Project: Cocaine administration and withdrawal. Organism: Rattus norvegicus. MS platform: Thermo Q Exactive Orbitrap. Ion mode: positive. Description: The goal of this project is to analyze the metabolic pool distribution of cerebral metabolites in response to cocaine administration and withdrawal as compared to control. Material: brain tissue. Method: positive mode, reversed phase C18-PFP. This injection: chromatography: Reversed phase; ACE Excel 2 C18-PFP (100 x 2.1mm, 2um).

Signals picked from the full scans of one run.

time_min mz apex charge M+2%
3.58 824.4 4.5e4 - -
3.59 811.1 6.0e4 - -
3.59 808.6 4.3e4 - -
3.59 668.9 4.2e4 - -
3.59 208.0 4.0e4 - -
3.59 835.5 4.0e4 - -
3.59 849.5 3.4e4 - -
3.59 837.4 3.2e4 - -
3.59 854.0 6.5e4 1 -
3.59 970.7 5.0e4 - -
3.59 768.7 4.6e4 - -
3.59 810.5 4.2e4 - -
3.59 847.6 4.2e4 1 -
3.60 804.9 4.4e4 - -
3.60 759.3 4.4e4 1 -
3.60 846.9 4.3e4 - -
3.60 838.9 4.3e4 1 -
3.60 848.0 4.0e4 - -
3.61 306.2 7.4e4 1 18
3.61 343.2 6.8e4 - -
3.61 769.8 5.9e4 - -
3.61 969.9 3.9e4 - -
3.61 372.3 3.7e4 - -
3.61 742.6 3.6e4 - -
3.61 740.5 6.9e4 1 -
3.61 304.2 5.5e4 - -
3.61 362.4 3.5e4 - -
3.62 370.8 8.6e4 - -
3.62 438.3 3.6e4 - -
3.63 828.7 7.4e4 - -
3.63 688.6 5.9e4 - -
3.63 691.0 5.8e4 - -
3.63 978.4 3.6e4 - -
3.63 823.9 6.5e4 1 -
3.63 377.3 6.4e4 - -
3.63 745.7 6.3e4 - -
3.63 896.9 5.3e4 1 -
3.63 627.4 4.6e4 1 -
3.63 843.7 4.0e4 - -
3.63 851.7 3.8e4 - -
3.63 989.9 3.5e4 - -
3.63 870.1 3.4e4 - -
3.64 813.0 8.6e4 1 -
3.64 914.0 6.7e4 - -
3.64 892.2 6.1e4 - -
3.64 897.3 4.5e4 - -
3.64 959.7 4.3e4 1 -
3.64 927.6 4.3e4 1 -
3.64 861.1 3.9e4 - -
3.64 972.3 3.9e4 - -
3.65 162.1 6.0e4 - -
3.65 913.8 6.0e4 - -
3.65 951.5 5.6e4 - -
3.65 952.6 5.6e4 1 -
3.65 829.2 4.6e4 - -
3.65 906.1 4.2e4 - -
3.65 518.4 3.6e4 - -
3.65 891.7 4.4e4 1 -
3.65 973.7 4.3e4 1 -
3.66 635.7 1.2e5 1 -
3.66 394.2 5.5e4 1 -
3.67 273.2 3.2e4 - -
3.68 392.8 1.1e5 - -
3.68 938.6 4.9e4 - -
3.68 403.8 4.0e4 - -
3.68 489.4 3.9e4 1 -
3.68 916.3 3.3e4 - -
3.68 352.3 1.0e5 1 -
3.68 797.5 5.3e4 - -
3.68 895.7 5.2e4 - -
3.68 384.3 5.2e4 - -
3.68 460.4 4.9e4 1 -
3.68 767.9 4.0e4 - -
3.68 785.6 3.5e4 - -
3.68 345.2 3.3e4 - -
3.69 144.3 4.9e4 - -
3.69 540.4 4.4e4 1 -
3.70 121.2 4.2e4 - -
3.70 820.1 8.9e4 1 -
3.71 901.7 1.3e5 1 -
3.71 909.6 7.1e4 1 -
3.71 103.2 6.0e4 - -
3.72 810.7 3.3e4 - -
3.72 787.1 5.8e4 - -
3.72 920.4 5.0e4 - -
3.72 866.3 4.4e4 1 -
3.73 168.1 1.2e5 - -
3.73 312.9 6.8e4 - -
3.73 297.8 6.5e4 - -
3.73 828.4 6.4e4 1 -
3.73 786.8 4.8e4 - -
3.73 562.4 3.6e4 - -
3.73 321.2 3.6e4 - -
3.74 183.0 1.4e5 - -
3.74 172.2 1.4e5 - -
3.74 429.9 1.2e5 1 28
3.74 414.7 1.0e5 - -
3.74 301.0 9.8e4 - -
3.74 395.5 7.9e4 - -
3.74 401.0 5.9e4 - -
3.74 407.1 5.5e4 - -
3.74 363.2 5.5e4 - -
3.74 805.5 5.1e4 - -
3.74 833.6 4.9e4 - -
3.74 475.4 4.1e4 - -
3.74 409.0 4.1e4 - -
3.74 443.9 3.8e4 - -
3.74 477.1 3.8e4 - -
3.74 417.1 3.7e4 - -
3.74 373.2 3.7e4 - -
3.74 410.2 3.4e4 - -
3.74 321.9 3.2e4 - -
3.74 166.3 1.3e5 - -
3.74 359.1 1.1e5 - -
3.74 360.2 7.5e4 - -
3.74 399.3 5.2e4 - -
3.74 921.6 4.8e4 1 -
3.74 408.1 4.3e4 - -
3.74 318.2 3.8e4 - -
3.74 964.5 3.5e4 - -
3.74 290.0 3.3e4 - -
3.74 242.1 3.2e4 - -
3.75 954.6 1.3e5 - -
3.75 361.2 9.2e4 - -
3.75 379.0 6.8e4 - -
3.75 794.2 6.2e4 1 -
3.75 362.2 5.3e4 - -
3.75 937.1 4.8e4 - -
3.75 345.3 4.4e4 - -
3.75 346.3 4.2e4 - -
3.75 563.0 3.2e4 - -
3.76 377.1 1.1e5 - -
3.76 916.0 1.0e5 - -
3.76 376.1 7.2e4 - -
3.76 954.3 6.2e4 - -
3.76 933.9 5.7e4 - -
3.76 701.0 3.9e4 - -
3.76 724.8 3.3e4 - -
3.76 687.6 3.2e4 1 -
3.76 923.7 8.3e4 1 -
3.76 937.8 6.9e4 1 -
3.76 935.3 6.9e4 - -
3.76 276.2 5.6e4 - -
3.76 934.2 5.5e4 - -
3.76 693.3 5.2e4 - -
3.76 703.0 5.0e4 1 -
3.76 980.7 4.5e4 - -
3.76 701.8 4.3e4 - -
3.76 931.6 4.2e4 - -
3.76 919.1 4.1e4 - -
3.76 700.6 4.0e4 - -
3.76 713.7 3.5e4 1 -
3.77 911.0 5.7e4 - -
3.77 697.3 4.2e4 - -
3.77 831.7 3.8e4 - -
3.78 584.5 6.4e4 - -
3.78 375.2 5.2e4 - -
3.78 881.2 5.0e4 - -
3.78 781.1 4.0e4 - -
3.78 749.7 3.7e4 - -
3.78 661.0 3.5e4 - -
3.78 125.2 3.3e4 - -
3.78 852.9 1.1e5 1 -
3.78 881.9 5.7e4 - -
3.78 504.4 5.5e4 - -
3.78 438.3 4.2e4 - -
3.78 584.3 3.9e4 - -
3.79 903.7 1.4e5 1 -
3.79 852.5 1.3e5 - -
3.79 710.6 1.2e5 - -
3.79 902.7 4.4e4 - -
3.79 428.3 3.6e4 - -
3.80 95.8 1.5e5 - -
3.80 437.4 5.8e4 - -
3.80 872.6 5.0e4 - -
3.80 935.8 4.3e4 - -
3.80 447.7 3.7e4 - -
3.81 852.1 1.4e5 - -
3.81 889.9 1.3e5 1 -
3.81 896.5 1.1e5 - -
3.81 894.1 1.0e5 1 -
3.81 893.1 9.2e4 - -
3.81 850.7 7.6e4 - -
3.81 883.1 7.2e4 - -
3.81 950.6 7.2e4 1 -
3.81 908.7 6.6e4 1 -
3.81 911.6 6.1e4 - -
3.81 856.5 5.4e4 - -
3.81 313.2 5.2e4 - -
3.81 914.3 5.1e4 - -
3.81 961.3 4.8e4 - -
3.81 275.3 4.7e4 - -
3.81 331.4 4.4e4 - -
3.81 89.3 4.0e4 - -
3.81 907.4 3.8e4 - -
3.81 919.5 3.7e4 - -
3.81 981.9 3.3e4 - -
3.81 897.8 1.6e5 - -
3.81 892.1 7.2e4 - -
3.81 914.0 4.4e4 - -
3.82 887.4 1.4e5 - -
3.82 902.3 7.9e4 - -
3.82 832.8 7.4e4 - -
3.82 871.6 7.3e4 - -
3.82 915.4 5.4e4 - -
3.82 913.3 4.6e4 - -
3.82 958.6 4.3e4 - -
3.82 835.4 4.1e4 - -
3.82 996.7 3.4e4 - -
3.82 867.1 3.3e4 - -
3.82 606.5 5.3e4 - -
3.82 927.9 5.0e4 1 -
3.82 843.6 4.6e4 - -
3.82 755.9 4.1e4 - -
3.82 838.8 3.7e4 - -
3.82 942.6 3.3e4 - -
3.83 341.0 1.5e5 1 10
3.83 165.1 8.6e4 - -
3.83 193.2 5.1e4 - -
3.84 875.6 8.7e4 1 -
3.84 868.4 4.9e4 1 -
3.84 233.2 4.2e4 - -
3.84 862.8 4.1e4 - -
3.84 877.7 4.0e4 - -
3.84 923.2 3.6e4 - -
3.84 857.5 9.2e4 - -
3.84 458.9 8.8e4 1 -
3.84 228.1 8.0e4 - -
3.84 872.4 7.5e4 1 -
3.84 874.3 7.4e4 - -
3.84 988.4 5.1e4 - -
3.84 874.7 4.1e4 - -
3.84 315.1 4.0e4 - -
3.84 450.1 3.5e4 - -
3.84 340.4 3.3e4 - -
3.85 858.5 1.0e5 1 -
3.85 952.9 8.1e4 - -
3.85 998.4 6.7e4 - -
3.85 351.1 5.5e4 - -
3.85 211.1 5.3e4 - -
3.85 660.1 4.3e4 1 -
3.86 317.3 6.3e4 - -
3.86 870.2 4.1e4 - -
3.86 779.7 1.0e5 1 -
3.86 333.2 6.1e4 - -
3.86 179.5 4.8e4 - -
3.86 455.4 4.1e4 - -
3.86 864.6 4.0e4 - -
3.86 725.3 3.5e4 1 -
3.87 206.1 1.1e5 - -
3.87 952.5 9.1e4 1 -
3.87 189.1 6.5e4 - -
3.87 714.9 6.1e4 - -
3.87 374.3 4.3e4 - -
3.87 207.0 4.0e4 - -
3.88 716.7 6.0e4 - -
3.88 735.4 3.8e4 - -
3.88 496.2 3.3e4 - -
3.89 480.4 8.0e4 - -
3.89 724.9 7.2e4 1 -
3.89 472.3 6.8e4 - -
3.89 799.3 5.0e4 - -
3.89 482.1 4.6e4 1 -
3.89 886.5 4.0e4 - -
3.89 391.0 3.8e4 - -
3.89 861.8 3.6e4 - -
3.89 157.2 3.5e4 - -
3.89 387.1 3.3e4 - -
3.89 625.0 1.4e5 - -
3.89 303.2 1.4e5 1 -
3.89 626.0 1.2e5 - -
3.89 334.2 1.0e5 - -
3.89 627.1 1.0e5 1 -
3.89 352.1 9.5e4 1 14
3.89 480.9 7.5e4 - -
3.89 402.1 6.3e4 - -
3.89 621.1 5.8e4 1 -
3.89 325.3 5.6e4 1 -
3.89 411.2 4.5e4 - -
3.89 404.1 4.3e4 - -
3.89 620.0 4.1e4 - -
3.89 403.2 3.8e4 - -
3.89 657.0 3.6e4 1 -
3.89 299.4 3.6e4 - -
3.90 324.2 1.1e5 - -
3.90 401.0 8.3e4 - -
3.90 410.1 5.7e4 - -
3.90 851.0 4.9e4 - -
3.90 620.3 4.9e4 - -
3.90 412.2 4.1e4 - -
3.90 134.2 3.9e4 - -
3.90 989.3 3.4e4 - -
3.90 497.5 3.4e4 - -
3.90 777.1 3.3e4 1 -
3.91 497.1 3.3e4 - -
3.91 650.5 3.3e4 - -
3.91 222.1 6.7e4 - -
3.91 335.2 4.6e4 - -
3.92 173.1 1.4e5 - -
3.92 190.1 8.3e4 - -
3.92 146.2 6.0e4 - -
3.92 504.5 5.9e4 - -
3.92 672.5 3.4e4 - -
3.92 941.9 3.3e4 - -
3.93 832.7 1.5e5 1 -
3.93 514.0 3.8e4 - -
3.93 854.9 3.7e4 - -
3.93 852.8 3.4e4 - -
3.93 848.0 1.4e5 1 -
3.93 845.8 9.7e4 - -
3.93 502.8 8.4e4 - -
3.93 843.4 7.4e4 1 -
3.93 842.4 6.8e4 - -
3.93 164.1 5.8e4 - -
3.93 861.5 4.5e4 1 -
3.93 869.8 4.4e4 - -
3.93 494.3 4.1e4 - -
3.93 899.5 3.5e4 - -
3.94 147.1 9.1e4 - -
3.94 848.7 8.6e4 1 -
3.94 811.0 6.3e4 - -
3.94 224.1 5.2e4 - -
3.94 837.9 4.9e4 - -
3.94 966.6 4.6e4 1 -
3.94 838.4 4.4e4 - -
3.94 880.7 4.4e4 - -
3.94 970.0 4.2e4 - -
3.94 936.6 4.0e4 - -
3.94 912.7 3.4e4 - -
3.95 306.2 1.2e5 1 -
3.95 972.6 8.9e4 1 -
3.95 963.9 6.1e4 - -
3.95 996.0 5.5e4 - -
3.95 840.2 5.4e4 - -
3.95 926.1 4.7e4 1 -
3.95 898.9 4.6e4 - -
3.95 940.5 3.9e4 - -
3.95 919.5 3.5e4 - -
3.95 916.6 3.4e4 - -
3.95 832.3 3.4e4 - -
3.95 982.2 3.2e4 - -
3.95 212.0 1.1e5 - -
3.95 292.9 7.6e4 - -
3.95 965.0 6.3e4 - -
3.95 797.6 5.7e4 - -
3.95 897.0 5.5e4 - -
3.95 976.9 4.9e4 - -
3.95 901.5 4.6e4 - -
3.95 985.4 4.4e4 - -
3.95 810.5 4.3e4 - -
3.95 968.6 4.0e4 - -
3.95 908.2 4.0e4 - -
3.95 855.8 4.0e4 - -
3.95 795.6 3.9e4 - -
3.95 958.4 3.6e4 - -
3.95 791.7 3.5e4 - -
3.95 923.2 3.4e4 - -
3.95 980.4 3.4e4 1 -
3.95 796.6 3.4e4 - -
3.95 993.0 3.3e4 - -
3.95 906.9 3.3e4 - -
3.96 293.2 7.3e4 - -
3.96 997.1 7.0e4 - -
3.96 294.1 6.2e4 - -
3.96 159.2 6.0e4 - -
3.96 976.2 5.5e4 1 -
3.96 958.1 3.8e4 - -
3.96 812.1 3.5e4 - -
3.96 191.2 3.3e4 - -
3.97 892.5 1.0e5 - -
3.97 902.7 1.0e5 - -
3.97 898.3 7.8e4 - -
3.97 824.5 6.5e4 1 -
3.97 978.6 5.4e4 - -
3.97 895.0 4.8e4 - -
3.97 808.1 4.7e4 - -
3.97 910.9 4.2e4 - -
3.97 526.4 3.6e4 - -
3.97 986.8 3.5e4 - -
3.97 890.1 3.2e4 - -
3.98 903.3 1.5e5 1 -
3.98 902.2 1.1e5 - -
3.98 900.5 1.1e5 - -
3.98 891.2 9.0e4 1 -
3.98 524.9 6.1e4 1 -
3.98 785.6 5.7e4 1 -
3.98 942.6 5.5e4 - -
3.98 821.2 5.4e4 1 -
3.98 928.0 5.0e4 - -
3.98 318.2 4.0e4 - -
3.98 983.4 4.0e4 - -
3.98 861.0 3.7e4 - -
3.98 823.7 3.5e4 - -
3.98 965.7 3.4e4 - -
3.98 536.0 3.3e4 - -
3.98 893.0 1.1e5 - -
3.98 904.7 9.1e4 1 -
3.98 836.0 7.9e4 1 -
3.98 858.9 5.7e4 1 -
3.98 858.0 5.1e4 - -
